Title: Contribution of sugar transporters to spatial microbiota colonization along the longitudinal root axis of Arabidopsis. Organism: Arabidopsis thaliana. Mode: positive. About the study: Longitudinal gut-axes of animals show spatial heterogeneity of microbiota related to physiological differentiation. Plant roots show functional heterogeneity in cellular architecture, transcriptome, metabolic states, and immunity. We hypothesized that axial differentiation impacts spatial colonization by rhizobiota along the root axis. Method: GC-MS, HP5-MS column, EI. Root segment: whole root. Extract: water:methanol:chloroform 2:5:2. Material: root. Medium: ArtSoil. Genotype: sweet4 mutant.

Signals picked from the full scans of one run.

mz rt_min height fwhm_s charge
367.1 17.10 2.9e3 2 1
280.0 17.10 2.5e3 2 -
226.0 17.10 2.2e3 4 -
360.1 17.10 2.0e3 2 -
139.0 17.12 4.0e3 2 -
114.1 17.12 3.9e3 2 -
253.0 17.12 3.8e3 3 -
232.1 17.12 3.0e3 2 -
218.1 17.12 8.8e3 2 -
115.1 17.12 8.8e3 2 -
244.1 17.12 8.6e3 3 -
210.0 17.12 7.2e3 2 -
516.3 17.12 7.2e3 2 1
184.1 17.12 5.8e3 2 -
182.0 17.12 2.9e3 2 -
140.0 17.12 2.7e3 2 -
219.0 17.12 2.6e3 6 -
197.0 17.12 2.5e3 3 -
167.0 17.12 2.4e3 3 -
172.0 17.12 2.4e3 2 -
252.1 17.12 2.2e3 2 -
284.0 17.12 2.2e3 2 -
144.0 17.12 2.2e3 3 -
112.0 17.12 2.0e3 2 -
100.0 17.12 1.3e4 2 -
155.1 17.12 7.9e3 2 -
259.1 17.12 7.6e3 1 1
324.1 17.12 7.5e3 1 -
297.1 17.12 7.1e3 2 -
274.1 17.12 6.7e3 1 1
216.1 17.12 6.5e3 2 -
488.3 17.12 5.6e3 2 1
154.0 17.12 5.4e3 2 -
426.1 17.12 5.3e3 1 1
114.0 17.12 3.9e3 2 -
188.0 17.12 3.9e3 2 -
346.1 17.12 3.5e3 3 -
258.0 17.12 3.1e3 2 -
141.0 17.12 3.1e3 3 -
102.0 17.12 3.0e3 2 -
195.0 17.12 2.8e3 4 -
347.2 17.12 2.7e3 2 1
170.0 17.12 2.1e3 3 -
174.0 17.12 2.0e3 2 -
531.3 17.13 3.3e3 1 1
179.0 17.13 2.3e3 3 -
189.0 17.19 4.5e3 2 -
262.1 17.19 2.3e3 1 -
103.0 17.20 1.8e4 2 1
172.0 17.20 6.9e3 2 -
394.2 17.20 5.5e3 2 -
393.2 17.20 3.3e3 2 -
235.1 17.20 3.3e3 2 1
365.2 17.20 2.7e3 2 -
277.1 17.20 2.6e3 2 -
395.2 17.20 2.5e3 2 -
306.1 17.20 2.2e3 2 -
364.1 17.20 4.6e3 2 -
305.1 17.20 4.1e3 2 -
173.0 17.20 3.2e3 2 -
331.1 17.21 2.5e3 2 -
253.0 17.27 3.3e3 3 -
430.1 17.29 1.7e4 2 -
415.0 17.29 4.1e3 2 -
324.9 17.29 2.9e3 2 -
369.1 17.29 2.6e3 2 -
265.0 17.29 2.4e3 2 -
207.0 17.29 1.5e4 2 1
431.1 17.29 1.1e4 2 1
341.0 17.29 9.5e3 2 1
295.1 17.29 8.2e3 2 1
267.0 17.29 4.5e3 2 1
401.0 17.30 3.9e3 2 -
327.0 17.30 3.3e3 2 1
503.1 17.30 3.0e3 2 1
205.0 17.30 2.7e3 2 -
284.2 17.32 7.3e3 2 1
70.1 17.33 3.3e3 2 -
152.1 17.33 2.9e3 2 -
123.0 17.33 2.0e3 2 -
169.0 17.37 2.4e3 2 -
361.2 17.38 7.2e3 2 1
205.0 17.38 2.5e3 2 -
243.1 17.38 2.1e3 2 -
271.0 17.38 2.1e3 2 1
331.1 17.38 4.1e3 2 1
368.1 17.39 2.9e3 2 1
117.0 17.39 9.5e3 2 1
116.0 17.39 4.4e3 2 -
161.0 17.39 2.5e3 2 -
393.2 17.55 2.6e3 2 -
203.0 17.56 2.1e3 2 -
85.0 17.57 2.5e3 5 -
98.0 17.58 3.4e3 2 -
319.1 17.62 4.4e3 3 1
253.0 17.62 2.3e3 3 -
165.0 17.62 2.2e3 2 -
342.1 17.62 2.8e3 2 -
290.1 17.63 1.2e4 3 1
205.1 17.63 4.1e3 3 -
159.0 17.69 2.0e3 2 -
221.0 17.69 4.7e3 2 1
295.1 17.70 2.1e3 2 -
203.0 17.77 3.2e3 2 -
355.2 17.79 2.6e3 2 1
204.1 17.80 7.2e3 3 -
218.1 17.82 4.5e3 3 -
459.1 17.82 2.2e3 2 1
89.0 17.82 2.0e3 3 -
315.1 17.83 1.8e4 2 1
217.1 17.83 1.5e4 3 -
299.1 17.83 1.4e4 3 1
129.0 17.83 4.4e3 4 -
357.1 17.83 3.5e3 2 1
157.0 17.83 2.0e3 3 -
387.1 17.84 6.0e3 2 1
247.1 17.84 3.3e3 2 1
160.0 17.84 2.2e3 2 -
389.1 17.84 2.0e3 2 1
105.0 17.91 2.4e3 3 -
331.1 17.91 5.2e3 2 -
101.0 17.91 4.5e3 2 -
205.1 17.91 3.4e3 2 -
231.1 17.91 3.0e3 2 -
143.0 17.91 2.4e3 2 -
305.1 17.91 2.2e3 2 1
158.0 17.91 2.1e3 2 -
82.0 17.91 2.0e3 2 -
72.1 17.91 2.0e3 3 -
243.0 17.91 2.0e3 2 -
315.1 17.92 1.5e4 2 1
160.1 17.92 1.4e4 2 -
357.1 17.92 1.3e4 2 1
129.0 17.92 1.2e4 2 -
131.0 17.92 1.2e4 3 -
133.0 17.92 9.1e3 2 -
157.0 17.92 8.5e3 2 -
204.1 17.92 8.1e3 2 -
191.0 17.92 8.0e3 2 1
314.1 17.92 7.3e3 2 -
161.1 17.92 6.1e3 2 -
218.1 17.92 5.7e3 3 -
130.0 17.92 4.3e3 3 -
116.0 17.92 4.0e3 2 -
211.0 17.92 3.9e3 2 -
89.0 17.92 3.5e3 2 -
189.0 17.92 3.4e3 2 -
283.0 17.92 3.3e3 2 -
186.1 17.92 3.2e3 2 -
203.0 17.92 3.0e3 2 -
407.2 17.92 2.7e3 2 1
286.1 17.92 2.7e3 2 1
225.0 17.92 2.6e3 2 -
228.1 17.92 2.2e3 2 -
341.0 17.92 2.1e3 2 -
376.1 17.92 2.0e3 2 -
274.0 17.92 2.0e3 2 -
471.2 17.92 5.7e3 2 1
230.1 17.92 3.3e3 2 -
219.0 17.92 2.8e3 2 -
193.0 17.92 2.5e3 2 -
332.1 17.92 2.1e3 2 -
244.0 17.92 2.0e3 2 -
135.0 17.92 2.0e3 4 -
470.1 17.99 2.0e3 2 -
285.2 18.02 3.3e3 2 1
267.1 18.02 2.4e3 2 1
205.0 18.02 2.9e3 4 -
245.0 18.02 2.6e3 2 -
417.2 18.02 3.4e3 2 -
315.1 18.05 4.6e3 3 1
299.0 18.05 1.1e4 2 1
387.1 18.05 9.4e3 2 1
247.1 18.05 3.7e3 2 1
357.1 18.05 2.9e3 2 1
157.0 18.05 2.2e3 3 -
129.0 18.11 6.6e3 2 -
219.1 18.17 3.2e3 2 -
217.1 18.18 1.5e4 2 -
204.1 18.18 8.9e3 2 -
305.1 18.18 3.0e3 2 -
292.1 18.18 3.5e3 2 -
375.1 18.18 2.4e3 2 -
239.1 18.21 6.7e3 2 -
240.1 18.21 1.9e3 2 -
475.0 18.24 2.1e3 2 1
341.0 18.24 1.5e4 2 1
431.1 18.24 1.4e4 2 1
295.1 18.24 1.3e4 2 1
505.2 18.24 7.8e3 2 1
267.0 18.24 7.5e3 2 1
415.0 18.24 7.0e3 2 1
369.1 18.24 5.4e3 2 -
327.0 18.24 4.7e3 2 1
325.0 18.24 3.8e3 2 -
265.0 18.24 3.7e3 2 -
399.0 18.24 3.4e3 2 1
145.0 18.24 3.0e3 2 -
193.0 18.24 3.0e3 2 1
370.1 18.24 2.6e3 2 -
